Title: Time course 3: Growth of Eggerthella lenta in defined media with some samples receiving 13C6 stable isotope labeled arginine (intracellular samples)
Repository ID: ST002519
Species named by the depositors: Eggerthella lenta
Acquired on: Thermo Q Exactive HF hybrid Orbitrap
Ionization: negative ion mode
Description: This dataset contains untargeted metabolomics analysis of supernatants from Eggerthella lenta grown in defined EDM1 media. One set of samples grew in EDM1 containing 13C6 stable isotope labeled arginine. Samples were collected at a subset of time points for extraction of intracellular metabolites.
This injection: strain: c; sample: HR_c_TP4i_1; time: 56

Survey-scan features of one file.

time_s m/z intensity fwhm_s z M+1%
586 116.9051 2.4e4 19 - -
586 466.8023 1.9e4 11 - -
586 566.7796 1.5e4 13 - -
586 298.8672 1.5e4 11 - -
586 277.8691 1.2e4 4 - -
586 130.0510 1.7e5 16 - -
586 257.0458 4.6e4 4 - -
586 355.0231 2.4e4 4 - -
586 174.9470 1.8e4 20 - -
586 154.9283 1.3e4 14 - -
587 117.0426 1.7e4 11 - -
587 128.0624 1.3e4 33 - -
588 91.0196 5.4e4 6 - -
588 116.9515 2.2e4 25 - -
588 63.9926 1.3e4 21 - -
589 89.0245 1.8e5 2 - -
589 96.9874 5.1e4 9 - -
589 316.8537 4.3e4 15 - -
589 115.9434 2.2e4 10 - -
589 91.0003 2.1e4 13 - -
589 414.8310 1.6e4 11 - -
589 212.1304 1.4e4 29 - -
589 284.9161 4.9e4 20 - -
589 193.9269 2.9e4 36 - -
589 149.9369 2.5e4 25 - -
589 116.9308 1.7e4 7 - -
589 116.9065 1.5e4 5 - -
589 368.8250 1.5e4 11 - -
590 132.8679 3.0e4 24 - -
590 456.8471 1.7e4 18 - -
590 554.8236 1.5e4 20 - -
591 179.8922 5.3e4 14 - -
591 264.8821 2.2e4 11 - -
591 155.8657 1.6e4 10 - -
592 117.9287 1.4e5 5 - -
592 146.9660 1.4e5 10 - -
592 181.9473 5.5e4 15 - -
592 231.9956 2.3e4 11 - -
592 134.8651 2.2e4 24 - -
592 96.9734 2.1e4 15 - -
593 248.9220 9.8e4 18 - -
593 607.0785 4.8e4 3 - -
593 606.0753 3.2e4 4 - -
593 102.9320 2.7e4 15 - -
594 358.9760 1.2e5 3 - -
594 120.0124 1.1e5 4 - -
594 260.9986 1.0e5 4 - -
594 338.9419 1.0e5 4 - -
594 456.9533 5.9e4 3 - -
594 242.0268 5.2e4 4 - -
594 434.9707 4.7e4 3 - -
594 203.9427 4.0e4 3 - -
594 554.9295 2.7e4 3 - -
594 151.9845 2.5e4 3 - -
594 380.9580 2.4e4 3 - -
594 390.9134 2.0e4 3 - -
594 392.9136 1.6e4 3 - -
594 488.8895 1.6e4 3 - -
594 74.0071 1.6e4 3 - -
595 145.9418 1.4e4 28 - -
595 336.9842 1.6e5 4 - -
595 116.9210 1.5e5 46 - -
595 595.0365 4.6e4 7 1 24
595 338.9797 2.1e4 4 - -
595 249.9423 1.3e4 24 - -
596 99.9259 8.9e4 57 - -
596 233.9301 8.1e4 34 1 6
596 145.9237 7.8e4 55 1 10
596 336.8590 4.7e4 3 - -
596 358.9655 2.1e4 4 - -
596 238.8885 2.0e4 4 - -
596 193.8982 1.9e4 4 - -
596 212.0200 1.6e4 15 - -
596 292.9144 1.3e4 9 - -
596 143.9520 1.3e4 11 - -
597 237.8882 1.9e5 4 - -
597 179.8826 1.7e5 4 - -
597 260.8395 1.6e5 3 - -
597 229.9373 1.6e5 26 - -
597 134.8947 1.3e5 26 - -
597 196.9314 1.2e5 3 - -
597 195.9270 1.2e5 3 - -
597 261.8356 1.1e5 3 - -
597 97.9595 8.7e4 4 - -
597 294.8623 8.4e4 4 - -
597 101.9338 8.0e4 43 - -
597 276.8424 7.2e4 3 - -
597 176.9169 7.1e4 3 - -
597 197.8855 6.5e4 4 - -
597 314.8775 5.0e4 3 - -
597 218.9052 4.8e4 3 - -
597 98.9393 4.2e4 27 - -
597 153.8686 4.1e4 17 - -
597 251.9039 4.0e4 3 - -
597 136.8917 3.9e4 26 - -
597 79.9574 3.6e4 4 - -
597 314.8864 3.5e4 4 - -
597 164.9477 2.7e4 5 - -
597 174.9374 2.7e4 4 - -
597 215.8689 2.7e4 11 - -
597 276.8518 2.6e4 4 - -
597 198.8809 2.2e4 4 - -
597 115.9232 2.2e4 6 - -
597 336.8686 2.2e4 4 - -
597 346.8240 1.9e4 3 - -
597 157.9313 1.7e4 12 - -
597 142.9443 1.6e4 24 - -
597 214.8595 1.5e4 12 - -
597 218.9143 1.5e4 4 - -
597 188.9461 1.3e4 8 - -
597 144.9262 1.3e4 18 - -
599 96.9433 7.4e4 6 - -
599 91.0083 1.6e4 8 - -
599 159.9392 1.2e4 39 - -
599 161.9137 1.4e5 17 - -
599 111.0200 1.4e5 20 - -
599 216.8539 1.2e5 14 - -
599 116.0717 1.1e5 41 - -
599 216.9189 1.0e5 9 - -
599 314.8961 7.4e4 8 - -
599 296.8202 4.8e4 8 1 21
599 259.8487 4.8e4 6 - -
599 160.9356 4.2e4 47 - -
599 96.9526 3.8e4 7 - -
599 217.8541 3.3e4 11 - -
599 203.9368 1.4e4 21 - -
600 118.0510 1.5e5 10 - -
600 117.9287 1.3e5 16 - -
600 181.9378 5.9e4 10 - -
600 336.8782 2.6e4 8 - -
600 155.8657 2.4e4 15 - -
600 162.9138 1.7e4 11 - -
600 199.8512 1.3e4 29 - -
601 316.8442 1.9e4 11 - -
601 91.0003 1.8e4 9 - -
601 249.9223 1.4e4 11 - -
602 213.8800 5.4e4 25 - -
602 117.9191 3.7e4 58 - -
602 142.9290 3.7e4 53 - -
602 294.8715 2.8e4 27 - -
602 189.9318 2.2e4 27 - -
602 194.9059 1.0e5 51 - -
602 292.9237 4.5e4 15 - -
602 412.8838 3.5e4 14 - -
602 215.8769 2.2e4 23 - -
603 216.9286 1.2e5 26 - -
603 113.9263 7.2e4 43 - -
603 91.0201 4.8e4 12 - -
603 61.9971 3.0e4 8 - -
603 118.9242 1.7e4 42 - -
603 96.9734 1.4e4 19 - -
604 262.9217 1.2e4 18 - -
605 116.9304 2.1e4 4 - -
605 210.9502 1.9e4 25 - -
605 111.0201 1.4e5 14 - -
605 311.0017 9.0e4 8 1 8
605 115.8981 2.1e4 24 - -
605 177.9032 2.1e4 39 - -
605 296.8720 1.4e4 19 - -
607 336.8879 3.0e4 24 - -
608 314.9058 7.3e4 24 - -
608 434.8657 1.6e4 21 - -
608 346.8434 1.5e4 23 - -
609 316.8538 3.8e4 27 - -
609 135.8948 1.5e4 28 - -
609 118.0510 1.1e5 6 - -
610 158.9786 1.6e5 34 1 14
610 195.9059 2.0e4 46 - -
611 130.0510 1.3e5 5 - -
612 212.0164 1.3e4 13 - -
615 117.9287 1.2e5 9 - -
615 181.9473 6.1e4 25 - -
615 284.9161 3.1e4 26 - -
616 89.0245 1.7e5 3 - -
616 201.9062 2.4e4 20 - -
616 154.9284 1.3e4 28 - -
616 254.9269 1.3e4 23 - -
616 116.9056 1.8e4 27 - -
618 91.0188 3.0e4 16 - -
619 90.9876 4.6e4 85 - -
619 130.0510 1.4e5 14 - -
619 266.8825 1.7e4 24 - -
620 243.8996 2.1e4 19 - -
623 117.9287 9.9e4 7 - -
623 116.9210 9.8e4 20 - -
624 111.0201 1.3e5 13 - -
624 102.0198 1.1e5 44 1 4
624 98.0248 7.1e4 4 - -
624 61.9798 2.2e4 4 - -
624 96.9531 1.9e4 4 - -
624 346.8867 1.3e4 31 - -
624 115.8990 1.3e4 10 - -
627 116.9305 1.3e4 8 - -
627 96.9872 2.0e4 10 - -
627 212.1305 1.3e4 24 - -
627 243.9179 1.3e4 33 - -
628 90.9886 3.7e4 7 - -
628 278.8991 2.9e4 37 - -
629 99.9259 8.2e4 40 - -
629 174.9152 1.8e4 6 - -
